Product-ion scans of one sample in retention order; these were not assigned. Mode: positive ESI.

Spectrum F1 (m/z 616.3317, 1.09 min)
m/z,Rel. Int.
540.0110,100
616.3318,83
477.9947,82
558.0138,82
212.1028,55
416.2141,51
256.1331,37
183.1480,31
311.1697,31
475.9932,31
614.3088,30
371.9652,29

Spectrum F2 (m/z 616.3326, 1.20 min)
m/z,Rel. Int.
540.0067,100
616.3312,83
477.9878,68
503.2397,66
156.1365,51
432.2174,47
256.1287,40
558.0137,34
415.9729,33
504.2509,30
393.9696,27
475.9972,27
455.9926,23

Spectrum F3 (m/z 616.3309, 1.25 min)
m/z,Rel. Int.
540.0044,100
616.3325,71
156.1404,48
477.9933,46
503.2468,39
475.9975,37
415.9733,37
393.9681,34
558.0128,29
169.0970,24
504.2607,23
339.1617,22
455.9899,21
256.1326,21

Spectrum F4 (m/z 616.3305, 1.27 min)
m/z,Rel. Int.
540.0081,100
616.3312,64
156.1393,58
475.9888,40
393.9718,39
477.9937,36
169.0971,29
415.9760,28
558.0245,27
455.9816,26
503.2450,26
339.1642,23
413.9749,23
256.1338,21
331.9525,17
289.9451,17
432.2031,17
369.2114,14
248.1216,14
504.2481,14

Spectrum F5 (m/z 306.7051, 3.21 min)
m/z,Rel. Int.
129.1009,100
186.1221,40
116.0696,22
285.1896,20
84.0799,19
267.1795,17
72.0808,9
237.1587,8
169.0959,8
256.1635,8
210.1579,7
130.1057,6
187.1275,6
257.1947,6
168.1122,5
70.0650,4
181.1324,4
86.0948,4
227.1340,4
152.1445,3
141.0989,3
156.0710,3

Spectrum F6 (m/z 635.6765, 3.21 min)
m/z,Rel. Int.
169.0960,100
337.1838,92
141.1012,71
505.2744,43
266.1473,20
338.1881,20
364.1987,16
630.3462,15
70.0646,15
506.2775,15
448.2434,15
240.1314,13
477.2775,12
364.7031,12
323.2043,11
309.1897,11
532.2873,11
434.2435,10
408.2239,10
142.1030,10
170.0979,9
523.2849,8

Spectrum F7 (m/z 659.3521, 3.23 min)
m/z,Rel. Int.
169.0947,100
337.1828,92
141.1002,71
576.3066,42
266.1458,33
448.2425,31
505.2699,29
240.1311,28
364.1986,28
408.2189,27
630.3367,24
323.2031,20
448.7439,18
434.2355,17
338.1864,17
170.0970,16
309.1886,14
532.2870,13
577.3085,13
70.0647,13
226.1515,12
421.2266,12

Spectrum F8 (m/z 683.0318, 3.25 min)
m/z,Rel. Int.
169.0949,100
337.1830,99
141.1000,58
505.2709,52
240.1306,46
266.1469,33
673.3574,31
448.2422,25
532.2859,18
309.1887,17
338.1862,16
364.1985,16
408.2189,15
630.3367,15
70.0645,14
506.2742,14
311.1676,14
448.7443,14
674.3592,13
170.0983,12
635.3405,10
434.2355,10

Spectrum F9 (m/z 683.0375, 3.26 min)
m/z,Rel. Int.
169.0965,100
337.1856,89
141.1013,61
505.2749,49
240.1330,47
266.1498,30
673.3637,28
338.1895,18
448.2466,17
408.2231,17
364.2020,16
309.1909,15
448.7462,14
70.0654,13
434.2371,12
506.2769,12
630.3444,12
532.2905,11
323.2064,11
311.1709,11
674.3660,10
533.2936,8

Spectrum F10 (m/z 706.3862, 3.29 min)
m/z,Rel. Int.
169.0973,100
337.1877,91
141.1018,59
240.1344,47
505.2772,43
266.1496,35
673.3680,26
311.1724,22
309.1926,21
483.2714,20
399.2253,17
408.2238,15
143.0810,15
338.1910,15
506.2797,14
700.3929,13
483.7695,13
603.3326,13
70.0661,13
448.2495,11
479.2610,11
399.7245,10

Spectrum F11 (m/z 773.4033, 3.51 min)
m/z,Rel. Int.
432.2095,100
433.2098,22
256.1292,19
169.0978,17
201.1240,15
229.1169,14
264.1230,14
396.1890,11
141.1018,11
773.4069,8
342.2028,8
189.0863,7
339.1681,6
414.2010,6
357.1766,6
246.1065,4
545.2936,4
358.1756,4
771.3738,4
86.0975,3
228.0967,3
257.1328,3

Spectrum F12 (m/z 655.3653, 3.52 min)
m/z,Rel. Int.
283.1290,100
255.1348,81
396.2149,66
509.2996,31
397.2176,25
158.0809,18
114.0904,16
260.1607,16
655.3621,16
211.1475,14
368.2171,11
227.1026,11
241.1190,11
183.1465,10
86.0963,10
284.1317,9
376.1599,9
199.1093,9
443.2666,9
470.2934,8
147.0788,8
398.2170,8

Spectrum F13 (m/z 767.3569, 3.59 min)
m/z,Rel. Int.
449.2042,100
187.1082,96
159.1132,71
263.1023,49
362.1729,37
220.0935,31
120.0800,29
548.2706,26
334.1780,26
450.2075,23
431.1942,22
767.3592,21
530.2590,19
520.2739,18
235.1090,14
635.3057,12
549.2728,12
215.1019,12
302.1335,11
241.1573,11
203.0663,11
319.1612,11

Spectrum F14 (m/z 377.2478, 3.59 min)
m/z,Rel. Int.
114.0914,100
129.1017,48
186.1234,33
116.0696,23
213.1574,20
86.0974,12
285.1918,10
284.1193,10
241.1536,10
130.1042,9
298.1779,9
267.1791,7
257.1948,7
257.1776,6
111.0913,6
152.1404,5
366.2480,5
197.1672,5
115.0911,5

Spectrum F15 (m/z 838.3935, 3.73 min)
m/z,Rel. Int.
449.2039,100
187.1080,62
159.1121,28
838.3994,26
548.2707,25
520.2811,20
263.1049,18
450.2070,18
431.1887,16
549.2716,16
635.2986,15
362.1720,14
334.1802,14
530.2623,14
120.0817,13
432.2061,13
298.1765,10
302.1318,9
204.0956,8
202.0816,8
284.1266,8
731.3315,7

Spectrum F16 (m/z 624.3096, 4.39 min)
m/z,Rel. Int.
622.0289,100
540.0065,11
477.9904,4
558.0171,4

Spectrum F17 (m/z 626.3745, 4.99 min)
m/z,Rel. Int.
623.0320,100
624.0333,27
541.0114,12
478.9923,5
476.9955,4
540.0030,3
542.0114,3
622.0326,3

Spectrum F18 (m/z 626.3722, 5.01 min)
m/z,Rel. Int.
623.0320,100
624.0316,23
541.0093,13
622.0325,7
559.0215,6
540.0086,5
478.9919,3
393.9804,3
542.0251,3
456.9958,3

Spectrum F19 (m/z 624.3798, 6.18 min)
m/z,Rel. Int.
622.0291,100
540.0061,12
477.9899,5
624.3781,4
558.0175,4
475.9952,3

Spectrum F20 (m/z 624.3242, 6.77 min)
m/z,Rel. Int.
622.0300,100
363.2905,19
540.0063,11
477.9896,5
364.2931,5
558.0156,4

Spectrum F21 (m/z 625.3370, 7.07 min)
m/z,Rel. Int.
622.0288,100
623.0327,26
365.3058,19
540.0081,14
366.3124,6
477.9913,5
558.0178,5
475.9948,4
393.9724,3

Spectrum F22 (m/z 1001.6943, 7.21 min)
m/z,Rel. Int.
480.3455,100
522.3568,94
523.3592,32
481.3495,28
184.0731,27
482.3581,19
104.1073,18
1001.6968,16
544.3372,8
504.3488,5
483.3649,4
502.3283,4
524.3583,3

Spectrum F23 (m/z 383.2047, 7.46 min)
m/z,Rel. Int.
383.2045,100
327.1444,15
267.1180,8
281.1382,7
184.0711,5

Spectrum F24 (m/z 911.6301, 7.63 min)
m/z,Rel. Int.
911.6298,100
546.3536,6
184.0756,6

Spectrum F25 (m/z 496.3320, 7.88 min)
m/z,Rel. Int.
496.3309,100
184.0732,11
185.0782,5

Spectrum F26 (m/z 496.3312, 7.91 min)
m/z,Rel. Int.
496.3320,100
184.0758,13

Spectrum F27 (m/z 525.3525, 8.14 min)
m/z,Rel. Int.
525.3539,100
184.0729,8
323.1962,2

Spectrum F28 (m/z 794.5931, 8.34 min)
m/z,Rel. Int.
184.0738,100
794.6021,12
606.5550,10
185.0770,8
733.5197,8
792.5811,6
146.9861,5
605.5600,4
607.5519,4
125.0015,4

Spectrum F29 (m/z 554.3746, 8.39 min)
m/z,Rel. Int.
554.3740,100
340.3204,3
299.1958,2
184.0757,2
283.2635,2

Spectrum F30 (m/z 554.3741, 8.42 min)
m/z,Rel. Int.
554.3736,100
411.3475,3

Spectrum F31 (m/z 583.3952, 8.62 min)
m/z,Rel. Int.
583.3948,100
582.3519,1

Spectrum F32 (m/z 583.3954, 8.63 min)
m/z,Rel. Int.
583.3944,100
582.9067,1
583.3101,1

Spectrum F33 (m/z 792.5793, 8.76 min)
m/z,Rel. Int.
184.0737,100
605.5537,56
606.5571,24
185.0784,12
792.5836,10
607.5627,7
339.2911,5
733.5135,5
186.0790,3
790.5695,3
351.2290,3
146.9821,3
124.9998,3

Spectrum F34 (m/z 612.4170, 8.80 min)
m/z,Rel. Int.
612.4162,100
184.0726,2

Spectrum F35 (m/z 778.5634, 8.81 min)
m/z,Rel. Int.
184.0745,100
146.9836,18
229.1424,16
351.2550,15
723.5021,13
577.5203,12
369.2673,9
392.2961,8
599.5045,8
185.0764,8
775.5865,7
277.2192,7
307.3068,7
778.5724,6
86.0980,5
269.1762,5
124.9990,4
600.5171,4
333.2449,4
479.4147,3
724.4983,3

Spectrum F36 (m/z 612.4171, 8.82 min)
m/z,Rel. Int.
612.4169,100
612.1251,1

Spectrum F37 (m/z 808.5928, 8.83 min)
m/z,Rel. Int.
184.0736,100
808.5873,34
749.5134,22
625.5212,18
146.9834,15
806.5911,13
750.5170,12
603.5368,8
185.0777,7
604.5446,7
626.5276,7
207.9997,6
605.5635,4
751.5046,4

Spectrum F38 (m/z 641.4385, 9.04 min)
m/z,Rel. Int.
641.4385,100

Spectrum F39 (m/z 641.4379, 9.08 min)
m/z,Rel. Int.
641.4373,100

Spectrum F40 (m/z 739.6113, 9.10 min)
m/z,Rel. Int.
381.3000,100
184.0739,64
382.3030,22
383.3073,3

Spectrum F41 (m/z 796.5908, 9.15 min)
m/z,Rel. Int.
184.0746,100
796.5860,19
146.9823,15
737.5137,10
613.5169,8
794.5997,6
185.0707,4
86.0974,4
124.9986,4
738.5320,4
591.5421,3

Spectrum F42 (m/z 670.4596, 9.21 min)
m/z,Rel. Int.
670.4584,100
184.0710,8

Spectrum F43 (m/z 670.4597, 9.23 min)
m/z,Rel. Int.
670.4587,100
184.0750,4

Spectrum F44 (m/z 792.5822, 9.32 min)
m/z,Rel. Int.
184.0738,100
605.5540,58
606.5555,23
185.0763,13
737.5131,7
146.9815,6
607.5565,5
352.2856,5
591.5375,5
613.5186,5
341.3056,4
789.5537,4
792.5858,4
229.1461,4
733.5166,4
265.2484,4
339.2968,4
340.2978,4
351.2573,3
790.5767,3
124.9999,3
643.4576,3

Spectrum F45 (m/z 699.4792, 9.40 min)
m/z,Rel. Int.
699.4786,100
226.9535,4
563.4732,3
184.0766,3

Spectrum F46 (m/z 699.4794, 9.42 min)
m/z,Rel. Int.
699.4786,100
184.0736,2

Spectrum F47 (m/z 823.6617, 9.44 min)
m/z,Rel. Int.
184.0743,100
423.3239,31
766.5798,20
441.3334,13
707.5044,13
424.3297,13
821.6146,8
767.5737,7
442.3416,7
820.6337,7
146.9803,6
185.0810,6
708.4961,5
765.4941,5
583.5181,4
544.3388,4
820.5764,4

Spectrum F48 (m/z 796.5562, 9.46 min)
m/z,Rel. Int.
184.0738,100
613.4849,53
737.4765,48
796.5539,40
146.9822,30
738.4805,24
614.4896,15
611.4670,10
735.4598,9
739.4926,9
591.5386,9
794.5356,8
615.4974,8
794.5941,6
736.4608,6
86.0977,6
793.5973,6
185.0773,5
124.9991,5
612.4743,4
616.5116,4
736.5166,4

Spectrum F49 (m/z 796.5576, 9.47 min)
m/z,Rel. Int.
613.4858,100
146.9819,97
737.4792,95
184.0736,62
614.4877,45
738.4881,44
735.4620,36
611.4695,33
739.5021,29
615.4976,25
591.5368,24
794.5336,22
353.3057,17
736.4660,14
793.5961,13
612.4694,12
86.0966,12
735.5259,11
794.5993,11
592.5427,11
734.5230,10
616.5037,8

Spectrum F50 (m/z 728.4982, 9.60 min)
m/z,Rel. Int.
728.5004,100
184.0749,34
339.2902,14
589.4836,6

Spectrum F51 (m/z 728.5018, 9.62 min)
m/z,Rel. Int.
728.5005,100
184.0740,17
339.2894,8
589.4807,4
307.2988,2

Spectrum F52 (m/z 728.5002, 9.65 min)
m/z,Rel. Int.
728.4990,100
184.0741,11
339.2920,4
589.4884,3
340.2968,1
392.2961,1

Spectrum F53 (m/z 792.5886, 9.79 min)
m/z,Rel. Int.
184.0741,100
605.5515,64
146.9824,31
606.5555,28
185.0785,14
737.5024,10
613.5140,10
733.5195,9
792.5906,8
607.5678,6
109.1016,5
265.2539,5
734.5101,5
341.2858,5
735.4578,4
124.9995,4
735.5281,4
591.5235,4
614.4880,4
738.4771,4
756.5626,4
790.5602,4

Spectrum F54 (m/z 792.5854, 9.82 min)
m/z,Rel. Int.
184.0740,100
605.5516,37
606.5535,14
792.5900,12
146.9822,12
613.4843,9
733.5173,9
737.4907,8
185.0756,8
591.5338,5
186.0803,4
734.5137,4
607.5640,4
339.2904,4
614.5030,4
738.5253,3
735.4623,3
757.5359,3
758.5306,3

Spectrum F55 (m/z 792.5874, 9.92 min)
m/z,Rel. Int.
184.0742,100
605.5541,46
146.9834,20
606.5611,19
733.5134,12
185.0755,12
737.4741,11
792.5928,11
613.4894,11
124.9998,6
735.4650,5
738.5052,5
267.2693,5
265.2501,5
611.4680,4
607.5601,4
734.5280,4
341.3066,4
352.2839,4
735.4307,4
339.2890,4
739.5359,4

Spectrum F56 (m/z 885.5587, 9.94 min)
m/z,Rel. Int.
885.5609,100
283.0226,10
184.0736,7
723.5256,6
305.9832,5
881.7703,5
766.5670,4
603.2977,4

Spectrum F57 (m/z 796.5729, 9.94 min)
m/z,Rel. Int.
184.0742,100
146.9817,26
737.4936,13
739.5278,11
613.4891,10
738.5117,10
86.0975,9
353.3062,8
591.5444,7
614.4946,7
794.6214,6
185.0790,6
735.4706,5
735.5353,5
615.5358,5
611.4655,5
734.5167,5
125.0015,4
794.5447,3
354.3069,3
793.5731,3

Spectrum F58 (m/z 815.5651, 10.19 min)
m/z,Rel. Int.
184.0740,100
815.5630,37
185.0771,8
207.9973,7
125.0008,4
812.6204,3

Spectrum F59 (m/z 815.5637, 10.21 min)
m/z,Rel. Int.
184.0734,100
815.5610,44
207.9987,7
185.0768,6

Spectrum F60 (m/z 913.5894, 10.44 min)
m/z,Rel. Int.
913.5889,100
631.3399,4
751.5363,4
184.0730,2
685.3845,2

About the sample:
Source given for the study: food metagenome
Acquired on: maXis
Extract: ethanol
Material: food and beverage
Method: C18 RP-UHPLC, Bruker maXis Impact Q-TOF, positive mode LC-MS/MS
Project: Global Foodomics dataset 3500
Keywords: food
Accession: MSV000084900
